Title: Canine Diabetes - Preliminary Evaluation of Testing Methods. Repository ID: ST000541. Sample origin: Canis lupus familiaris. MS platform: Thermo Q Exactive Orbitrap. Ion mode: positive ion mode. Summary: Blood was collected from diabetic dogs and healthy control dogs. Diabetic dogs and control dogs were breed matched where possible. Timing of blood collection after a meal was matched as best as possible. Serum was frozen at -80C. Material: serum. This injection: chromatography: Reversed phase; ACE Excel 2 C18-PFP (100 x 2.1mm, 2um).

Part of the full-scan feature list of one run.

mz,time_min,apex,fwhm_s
247.1282,1.95,7.4e4,5
175.1074,1.97,2.2e5,4
96.0444,1.97,1.3e5,17
109.0759,1.99,3.1e5,4
177.0628,1.99,1.3e5,4
200.1276,1.99,1.0e5,6
138.0427,2.00,6.5e5,4
273.0836,2.00,5.2e5,3
175.0014,2.00,2.9e5,7
183.0510,2.00,2.4e5,4
220.9976,2.00,2.2e5,4
126.5237,2.00,2.1e5,4
115.0066,2.00,1.5e5,4
117.5185,2.00,1.2e5,4
139.0610,2.00,1.2e5,3
168.0875,2.00,9.1e4,5
110.0220,2.00,7.9e4,3
103.0389,2.01,7.6e5,6
109.5204,2.01,7.3e5,5
121.0283,2.01,3.7e5,4
125.0207,2.01,3.7e5,4
197.9843,2.01,3.3e5,4
100.5151,2.01,2.4e5,5
186.9909,2.01,2.1e5,4
112.0230,2.01,1.5e5,5
200.9720,2.01,1.1e5,49
247.1394,2.01,8.8e4,3
205.0012,2.01,7.5e4,5
197.0778,2.01,7.3e4,5
152.0703,2.04,6.8e5,4
131.0814,2.06,6.5e5,5
188.1277,2.06,5.7e5,5
161.0239,2.06,1.8e5,4
139.0752,2.06,1.1e5,37
116.1069,2.08,2.0e5,6
192.0684,2.10,1.4e5,4
153.0631,2.10,1.3e5,5
105.0546,2.11,9.4e5,4
207.0171,2.11,4.9e5,4
110.5282,2.11,4.7e5,4
124.0281,2.11,3.6e5,3
149.0183,2.11,3.3e5,4
144.5411,2.11,3.0e5,4
101.5229,2.11,2.3e5,4
247.0483,2.11,1.9e5,3
193.0284,2.11,1.8e5,4
293.0535,2.11,1.7e5,3
184.0277,2.11,1.7e5,4
167.0290,2.11,1.7e5,4
184.9922,2.11,1.4e5,4
161.0118,2.11,1.3e5,4
263.0205,2.11,1.2e5,3
113.5327,2.11,1.2e5,4
135.5360,2.11,1.1e5,3
173.0291,2.11,1.1e5,5
199.0686,2.11,1.1e5,3
195.0241,2.11,1.1e5,4
166.0173,2.11,1.1e5,4
139.0178,2.11,9.8e4,5
202.9839,2.11,9.4e4,4
104.0255,2.11,9.1e4,4
143.0012,2.11,8.9e4,4
246.0053,2.11,8.5e4,4
191.0396,2.11,8.3e4,4
122.5379,2.11,8.2e4,4
92.5176,2.11,8.2e4,4
159.0762,2.11,7.6e4,5
122.0362,2.12,9.5e5,4
177.0867,2.12,1.2e5,4
230.0332,2.12,7.6e4,4
188.0913,2.14,3.8e5,4
226.0816,2.14,3.8e5,4
229.0310,2.14,1.1e5,4
515.2088,2.15,5.8e5,4
280.0896,2.15,4.6e5,6
124.0505,2.15,3.3e5,4
158.0810,2.15,2.0e5,5
166.0529,2.15,1.4e5,5
224.0759,2.15,1.3e5,5
176.0913,2.15,1.3e5,6
188.0348,2.15,9.2e4,5
143.0580,2.15,8.5e4,3
211.1105,2.15,7.6e4,4
181.1079,2.16,4.8e5,4
182.0301,2.16,3.8e5,4
134.0267,2.16,2.6e5,4
537.1907,2.16,2.1e5,3
397.1683,2.16,1.2e5,4
134.9576,2.16,7.7e4,54
485.1980,2.18,3.0e5,3
152.9468,2.18,7.8e4,5
507.1802,2.19,2.1e5,3
218.1128,2.19,1.1e5,4
190.0707,2.19,1.0e5,3
163.9647,2.19,9.4e4,75
455.1877,2.21,4.8e5,3
142.0855,2.21,3.1e5,4
79.5195,2.21,1.5e5,3
367.1579,2.22,1.8e5,3
142.9619,2.22,1.4e5,62
